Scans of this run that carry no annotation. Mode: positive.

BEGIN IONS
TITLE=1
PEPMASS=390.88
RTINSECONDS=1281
112.45 3
148.87 100
162.84 5
166.64 48
180.65 3
260.27 18
278.61 71
END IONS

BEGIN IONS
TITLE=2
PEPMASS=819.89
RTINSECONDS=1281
250.01 17
428.94 16
431.84 39
450.86 43
460.02 18
490.81 9
593.26 20
593.97 17
632.00 10
636.94 79
638.93 58
679.22 15
718.01 17
745.00 9
765.54 27
773.14 65
802.39 11
819.52 100
END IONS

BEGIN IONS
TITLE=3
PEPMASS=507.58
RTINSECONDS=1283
200.72 20
211.87 34
312.01 100
314.38 31
318.90 36
367.46 23
381.48 54
382.43 28
398.43 37
430.79 68
449.55 21
462.12 24
469.55 35
480.61 38
489.31 51
493.00 32
498.29 57
502.51 40
END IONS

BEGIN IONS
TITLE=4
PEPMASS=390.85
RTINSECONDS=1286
112.55 4
148.87 100
162.86 5
166.67 51
180.53 3
260.33 20
278.56 65
END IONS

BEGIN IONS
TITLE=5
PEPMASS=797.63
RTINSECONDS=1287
307.18 16
608.34 11
723.77 100
770.43 20
797.41 84
END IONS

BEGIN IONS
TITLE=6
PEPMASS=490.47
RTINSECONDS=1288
265.24 9
266.56 100
298.00 14
321.26 8
329.39 28
350.16 23
364.75 8
377.24 21
377.95 29
378.71 100
393.38 10
395.77 9
410.15 49
418.27 15
426.10 11
433.64 8
481.93 9
490.83 17
END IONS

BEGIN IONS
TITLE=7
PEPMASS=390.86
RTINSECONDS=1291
148.85 100
166.63 59
180.60 6
259.86 9
260.50 13
278.63 97
END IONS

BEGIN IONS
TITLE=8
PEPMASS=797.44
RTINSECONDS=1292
602.37 72
663.48 14
666.62 19
715.18 59
769.87 9
772.06 48
780.90 5
797.24 100
END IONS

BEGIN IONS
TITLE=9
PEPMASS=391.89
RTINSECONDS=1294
112.64 5
148.89 94
162.74 3
166.62 49
180.57 3
260.34 35
278.58 100
END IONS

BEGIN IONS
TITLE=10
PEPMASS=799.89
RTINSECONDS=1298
366.32 32
421.08 40
512.63 53
516.18 19
551.94 23
603.46 25
632.52 30
636.50 33
642.86 19
709.02 17
717.26 13
717.99 48
738.86 100
745.18 44
764.25 25
770.71 43
783.17 15
800.23 91
END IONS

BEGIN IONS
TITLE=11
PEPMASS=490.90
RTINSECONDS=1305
266.50 33
267.15 4
279.85 8
283.68 5
294.84 8
296.18 5
352.19 11
373.82 10
378.67 100
383.46 5
396.12 13
408.36 5
410.00 26
413.61 4
444.62 3
472.85 8
491.14 9
END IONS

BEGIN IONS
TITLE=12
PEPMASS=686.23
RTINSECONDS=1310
266.90 6
298.65 7
343.56 5
354.77 7
355.74 5
356.72 7
358.46 26
359.78 24
360.56 14
372.88 9
374.33 10
428.83 39
429.80 44
430.75 100
444.77 7
461.50 5
462.45 5
686.19 10
END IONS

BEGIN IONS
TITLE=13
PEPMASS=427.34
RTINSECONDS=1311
264.75 10
272.29 12
320.41 6
328.43 2
336.98 10
338.86 8
346.76 5
350.49 3
366.84 46
370.39 7
386.53 5
391.66 5
395.11 3
398.05 2
401.56 2
405.17 8
412.31 4
426.95 100
END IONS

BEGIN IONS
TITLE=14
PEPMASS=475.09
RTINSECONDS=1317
222.40 6
250.63 5
316.83 23
333.79 11
334.56 100
348.57 43
350.63 5
351.88 54
352.51 64
362.76 60
364.78 10
366.32 81
376.94 5
379.48 29
380.36 90
393.35 8
394.33 95
474.93 80
END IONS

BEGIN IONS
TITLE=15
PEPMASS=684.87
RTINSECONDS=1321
354.80 9
358.49 17
372.46 5
428.73 100
429.78 12
444.70 4
460.52 5
572.98 7
685.17 39
END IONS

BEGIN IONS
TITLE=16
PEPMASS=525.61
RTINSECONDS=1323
221.78 6
308.26 16
326.74 7
329.75 9
350.55 7
382.30 7
387.59 11
396.53 14
399.82 9
429.91 11
440.27 11
480.09 10
485.55 16
486.34 24
493.85 10
507.76 7
508.74 17
525.22 100
END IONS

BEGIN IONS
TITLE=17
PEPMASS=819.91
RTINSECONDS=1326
430.45 7
458.91 17
542.07 18
592.51 7
632.13 22
635.37 100
663.08 15
714.84 6
744.97 4
770.38 10
782.65 19
786.51 21
798.69 21
801.86 41
810.93 33
END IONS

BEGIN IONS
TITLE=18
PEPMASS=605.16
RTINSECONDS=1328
313.52 4
369.70 4
380.86 6
390.82 4
409.74 4
418.27 7
424.70 8
425.53 39
430.46 4
436.86 4
441.07 7
492.94 32
493.60 5
549.06 100
590.99 3
594.93 19
598.50 4
605.21 11
END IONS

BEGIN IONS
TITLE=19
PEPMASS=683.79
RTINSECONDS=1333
298.71 4
340.85 6
354.80 12
358.36 53
372.40 9
386.26 5
428.09 8
428.75 100
460.39 8
END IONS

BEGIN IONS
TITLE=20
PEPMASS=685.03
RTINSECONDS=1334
354.79 9
355.86 5
357.58 3
358.52 23
359.56 6
372.57 7
428.75 100
429.76 28
444.55 4
460.28 11
573.06 19
604.44 6
685.16 75
END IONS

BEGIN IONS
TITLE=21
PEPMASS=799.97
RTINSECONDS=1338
482.00 14
673.97 21
675.21 10
685.31 16
686.22 7
691.70 14
694.95 18
701.77 40
709.94 8
711.92 20
713.17 10
739.17 19
744.10 39
767.12 52
767.76 8
783.29 38
787.97 4
800.25 100
END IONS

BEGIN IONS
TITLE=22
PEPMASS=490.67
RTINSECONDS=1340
266.53 91
280.49 10
283.70 9
298.19 18
350.52 10
353.22 6
378.64 100
394.41 9
395.89 17
405.23 4
409.31 10
410.00 28
419.11 7
433.30 11
455.97 4
457.23 6
476.30 8
491.02 4
END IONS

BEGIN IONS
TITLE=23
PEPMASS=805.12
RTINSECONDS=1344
302.76 5
413.00 67
413.99 100
426.28 10
450.82 6
608.80 4
612.14 3
622.71 10
748.36 9
758.96 5
775.85 7
776.64 4
802.83 4
805.17 35
END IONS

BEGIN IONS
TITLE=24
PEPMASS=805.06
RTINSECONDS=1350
412.89 100
414.02 70
431.01 5
619.64 11
713.95 3
739.82 5
754.69 5
805.08 10
END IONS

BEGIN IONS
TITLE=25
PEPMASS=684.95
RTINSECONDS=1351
298.61 3
354.76 12
358.40 26
359.46 9
372.49 4
428.73 100
429.73 30
460.37 5
572.95 6
685.14 21
END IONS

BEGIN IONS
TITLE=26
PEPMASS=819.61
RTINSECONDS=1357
407.81 17
413.00 22
455.46 30
477.84 28
532.60 21
577.02 19
603.40 27
623.59 39
649.33 11
706.90 28
772.93 19
780.96 20
783.23 78
795.85 27
800.74 18
802.09 22
809.18 25
819.43 100
END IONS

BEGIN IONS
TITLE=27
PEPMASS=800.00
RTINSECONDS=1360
521.10 16
533.87 15
560.30 35
612.02 14
612.77 23
656.23 28
683.90 43
715.14 9
755.65 5
764.19 6
768.48 32
781.43 18
789.76 8
798.23 13
800.12 100
END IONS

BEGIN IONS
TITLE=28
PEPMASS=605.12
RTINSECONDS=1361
250.18 4
305.96 5
361.77 4
369.60 13
418.02 7
425.39 18
437.00 9
483.92 3
492.95 53
511.47 3
549.03 100
594.94 44
604.79 22
END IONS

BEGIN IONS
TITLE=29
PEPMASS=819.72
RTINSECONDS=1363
299.51 17
429.03 28
492.35 9
521.91 39
583.04 30
652.71 28
662.20 36
667.98 32
670.88 28
686.26 11
724.62 22
740.11 21
744.53 50
773.03 100
780.95 9
782.69 6
787.22 44
813.63 16
END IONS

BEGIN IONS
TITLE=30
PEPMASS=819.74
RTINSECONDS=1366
236.03 13
255.94 36
551.34 23
592.00 17
623.33 22
628.57 17
635.47 19
639.04 35
673.07 27
690.65 22
710.72 61
751.21 14
764.70 6
772.90 100
802.62 12
820.05 45
END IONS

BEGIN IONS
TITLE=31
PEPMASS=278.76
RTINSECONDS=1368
112.55 8
166.59 100
204.53 75
235.86 7
246.34 19
264.73 3
277.20 16
278.79 50
END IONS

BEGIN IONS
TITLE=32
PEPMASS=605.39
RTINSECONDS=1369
306.49 3
369.53 6
410.06 6
417.41 4
425.50 15
436.79 4
493.10 50
549.14 100
549.82 6
594.39 5
595.07 15
596.11 6
605.05 21
END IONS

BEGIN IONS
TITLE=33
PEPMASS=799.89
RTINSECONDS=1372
409.84 99
574.48 61
603.97 58
704.27 65
717.10 100
717.90 30
718.78 37
755.51 6
763.54 18
764.30 34
770.61 46
780.74 5
783.08 42
789.95 36
799.93 33
END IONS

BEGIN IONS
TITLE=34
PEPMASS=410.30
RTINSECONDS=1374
185.45 7
194.32 6
250.29 14
258.03 6
273.76 4
298.36 4
306.33 32
313.65 46
320.56 5
322.18 13
328.96 8
329.70 6
330.79 4
354.02 12
362.23 63
369.50 100
370.20 26
396.17 9
END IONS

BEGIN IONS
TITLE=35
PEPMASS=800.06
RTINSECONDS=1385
562.24 70
604.16 46
779.02 75
781.22 39
782.48 19
800.23 100
END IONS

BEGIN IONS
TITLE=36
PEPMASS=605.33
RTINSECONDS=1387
362.61 5
410.17 3
425.69 31
436.90 3
482.91 4
493.11 60
549.18 100
594.90 25
595.98 5
605.06 6
END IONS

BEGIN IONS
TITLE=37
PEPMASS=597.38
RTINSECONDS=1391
193.47 11
242.77 13
249.56 20
298.43 15
305.74 30
354.57 32
361.55 60
362.22 18
410.46 22
417.84 65
466.81 23
480.53 13
484.03 14
485.20 48
498.21 32
541.26 100
578.89 40
579.96 15
END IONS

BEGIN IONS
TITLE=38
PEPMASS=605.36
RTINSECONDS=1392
313.48 5
362.44 4
369.65 13
409.92 4
425.63 39
426.27 6
436.91 5
493.09 62
549.04 100
549.66 17
594.95 36
595.93 4
605.07 13
END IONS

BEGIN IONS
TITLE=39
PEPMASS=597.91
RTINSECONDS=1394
249.55 17
298.19 13
305.74 37
354.32 16
355.01 17
361.62 64
362.34 18
410.26 16
411.08 17
417.15 16
417.87 65
466.80 14
484.81 23
485.45 26
540.94 54
541.60 100
578.88 20
579.93 12
END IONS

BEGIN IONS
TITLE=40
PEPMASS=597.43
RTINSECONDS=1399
193.47 9
249.47 13
298.52 20
305.55 28
306.29 8
354.45 29
361.51 54
362.26 7
372.19 8
410.41 7
417.78 65
466.69 17
484.85 27
485.49 12
498.35 20
541.21 100
579.03 51
579.94 13
END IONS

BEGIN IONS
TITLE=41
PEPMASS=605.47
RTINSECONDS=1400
369.74 10
425.58 13
493.08 49
549.17 100
594.95 14
595.92 4
605.17 9
END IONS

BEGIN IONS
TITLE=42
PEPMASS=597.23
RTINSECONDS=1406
242.45 16
249.66 14
299.06 10
305.64 44
354.62 44
361.82 67
386.39 12
410.15 11
417.09 14
417.84 55
466.77 31
484.20 11
485.12 48
497.85 14
498.51 23
541.33 100
578.89 55
579.87 19
END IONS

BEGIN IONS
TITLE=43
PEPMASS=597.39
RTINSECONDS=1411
186.51 8
242.59 11
249.64 12
305.71 55
354.47 27
361.78 54
372.23 9
386.32 11
410.68 13
417.50 51
418.13 26
466.80 29
485.13 30
498.29 22
541.25 100
578.77 33
579.84 8
595.88 13
END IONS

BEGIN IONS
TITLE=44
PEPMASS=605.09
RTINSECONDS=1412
313.60 3
369.64 11
409.94 3
415.77 3
425.52 37
436.92 4
493.01 51
549.04 100
594.95 33
END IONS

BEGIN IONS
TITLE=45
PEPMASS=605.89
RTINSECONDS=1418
369.75 4
425.49 14
426.19 4
493.19 33
549.28 100
550.17 4
594.95 11
END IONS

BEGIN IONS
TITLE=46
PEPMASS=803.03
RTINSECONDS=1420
559.31 5
585.15 100
673.07 14
732.13 50
745.41 18
803.31 17
END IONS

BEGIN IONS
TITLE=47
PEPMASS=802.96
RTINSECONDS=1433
607.00 59
723.43 26
758.96 40
781.28 100
784.19 16
803.09 60
END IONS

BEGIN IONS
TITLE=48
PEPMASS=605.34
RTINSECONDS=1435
369.53 9
409.90 4
418.48 3
425.52 23
426.25 3
437.08 8
493.14 66
549.17 100
594.94 26
595.99 4
604.99 16
END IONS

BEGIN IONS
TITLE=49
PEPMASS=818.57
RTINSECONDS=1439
445.97 28
544.19 34
634.82 100
669.81 8
683.99 9
698.47 42
700.40 27
791.97 28
815.42 9
END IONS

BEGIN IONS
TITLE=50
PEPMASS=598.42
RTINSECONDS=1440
249.82 3
298.62 6
305.88 12
354.84 6
355.66 4
361.95 17
362.74 5
410.78 11
417.95 27
480.60 4
485.36 18
485.98 5
498.53 6
541.74 100
578.87 5
579.90 6
END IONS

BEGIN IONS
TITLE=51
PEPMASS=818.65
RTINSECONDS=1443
380.34 100
505.97 18
582.97 15
622.78 79
692.51 70
752.36 21
801.00 39
814.23 30
END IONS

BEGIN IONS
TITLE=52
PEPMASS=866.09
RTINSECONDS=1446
334.05 3
334.79 11
366.14 8
380.19 6
474.95 65
475.98 16
488.58 6
490.33 9
491.44 7
492.29 22
493.37 9
504.32 8
505.46 16
506.36 100
507.40 30
508.26 4
866.16 62
END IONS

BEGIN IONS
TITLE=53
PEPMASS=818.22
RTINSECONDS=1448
381.50 27
459.17 7
505.37 9
622.13 100
656.25 13
666.45 21
670.07 17
686.42 6
703.91 18
735.04 31
753.67 3
782.49 14
795.12 56
804.58 20
818.42 32
END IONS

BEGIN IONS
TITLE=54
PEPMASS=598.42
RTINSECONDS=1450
249.51 6
298.12 7
305.86 24
354.57 12
361.91 25
362.72 12
410.76 7
411.57 4
417.11 7
417.99 51
418.63 10
484.81 7
485.67 30
498.33 7
499.33 6
541.51 100
542.11 61
579.88 7
END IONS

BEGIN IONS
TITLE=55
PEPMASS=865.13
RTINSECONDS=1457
316.76 5
334.56 17
348.68 9
352.30 13
362.68 5
366.34 12
380.27 12
394.34 5
474.89 100
489.09 4
490.08 5
491.01 13
492.14 42
499.68 4
504.90 9
505.99 90
506.62 46
865.11 80
END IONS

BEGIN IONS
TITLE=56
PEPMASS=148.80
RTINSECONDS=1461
112.56 3
116.53 72
117.51 5
130.04 4
131.09 5
134.42 21
148.80 100
END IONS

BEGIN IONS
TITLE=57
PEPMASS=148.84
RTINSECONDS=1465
116.57 97
129.98 7
134.32 30
148.87 100
END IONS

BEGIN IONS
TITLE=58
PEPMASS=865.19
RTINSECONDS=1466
316.76 5
334.60 24
348.81 7
351.70 6
352.33 11
362.72 4
366.16 22
380.60 6
474.24 4
474.90 93
488.61 4
489.82 11
490.82 17
492.12 46
504.33 10
505.99 100
506.66 32
865.00 83
END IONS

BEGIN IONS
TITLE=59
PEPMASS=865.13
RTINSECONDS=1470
316.94 4
334.53 19
348.48 5
352.35 8
362.63 4
365.22 4
366.39 7
380.36 5
394.47 4
474.29 4
474.93 100
490.03 4
491.18 20
492.16 38
503.89 3
505.32 26
506.33 97
865.05 90
END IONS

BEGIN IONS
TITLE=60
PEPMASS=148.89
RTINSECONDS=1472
102.67 5
106.85 6
116.49 100
133.10 7
134.27 30
148.80 73
END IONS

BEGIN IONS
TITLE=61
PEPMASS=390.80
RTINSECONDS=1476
148.86 100
162.93 5
166.65 58
180.55 5
260.28 21
278.64 73
END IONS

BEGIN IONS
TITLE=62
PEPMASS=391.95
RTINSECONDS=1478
112.33 4
148.86 100
162.93 9
166.65 46
180.39 4
259.77 12
260.47 31
278.05 14
278.69 85
END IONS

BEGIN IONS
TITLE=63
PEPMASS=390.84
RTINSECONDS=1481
148.87 100
162.88 5
166.67 56
180.61 5
259.64 4
260.39 19
278.63 71
END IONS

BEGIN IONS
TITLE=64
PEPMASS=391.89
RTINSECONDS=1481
112.44 5
148.85 100
162.87 5
166.62 50
180.64 5
259.38 10
260.33 38
278.62 100
279.71 3
END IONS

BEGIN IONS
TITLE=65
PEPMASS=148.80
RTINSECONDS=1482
115.37 7
116.50 100
129.51 7
130.86 7
132.20 3
134.49 22
148.71 73
END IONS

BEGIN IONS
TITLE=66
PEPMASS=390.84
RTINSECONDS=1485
112.44 3
148.89 100
162.78 5
166.64 50
259.37 4
260.36 20
278.61 76
END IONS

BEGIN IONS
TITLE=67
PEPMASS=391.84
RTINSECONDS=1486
112.46 6
148.86 100
162.73 3
166.66 51
180.68 3
259.36 6
260.38 47
278.60 97
END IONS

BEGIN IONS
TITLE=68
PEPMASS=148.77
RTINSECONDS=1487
72.82 4
116.40 100
134.38 54
148.81 58
END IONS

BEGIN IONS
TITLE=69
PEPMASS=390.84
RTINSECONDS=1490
148.88 100
162.86 6
165.92 3
166.66 57
180.70 4
260.35 21
278.62 77
END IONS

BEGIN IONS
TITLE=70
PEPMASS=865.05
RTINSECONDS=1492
316.83 6
334.60 23
348.69 10
351.53 7
352.34 17
362.64 3
365.97 5
379.98 11
474.89 100
484.11 4
490.46 13
491.29 9
492.20 35
503.46 9
504.47 8
505.51 44
506.32 92
865.05 75
END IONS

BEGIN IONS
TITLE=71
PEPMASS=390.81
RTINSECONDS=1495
148.86 100
166.66 53
259.56 5
260.42 15
278.64 79
END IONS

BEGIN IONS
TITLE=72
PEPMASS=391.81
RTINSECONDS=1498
112.54 6
148.85 83
162.92 5
166.62 45
180.53 5
259.22 6
260.34 35
278.55 100
END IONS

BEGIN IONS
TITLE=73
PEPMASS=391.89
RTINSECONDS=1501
112.58 5
148.84 89
162.94 4
166.63 56
180.54 4
260.30 34
277.77 5
278.63 100
END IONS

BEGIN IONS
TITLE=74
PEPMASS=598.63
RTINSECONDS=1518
242.67 3
299.43 4
305.82 11
306.87 4
354.97 10
361.98 20
362.84 9
402.57 3
411.14 6
417.56 9
418.34 38
485.30 19
486.02 12
498.35 3
541.73 100
542.65 9
578.79 5
579.93 7
END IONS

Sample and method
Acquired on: LCQ Advantage
Preparation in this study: Culture extracts fractionated into seven fractions (A-G), each run in triplicate; LC-MS/MS on an LCQ Advantage ion trap.
Treatment: untreated
Run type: medium control
Title: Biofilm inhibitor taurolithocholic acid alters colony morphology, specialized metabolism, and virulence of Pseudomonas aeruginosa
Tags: Bile acids, biofilms, taurolithocholic acid
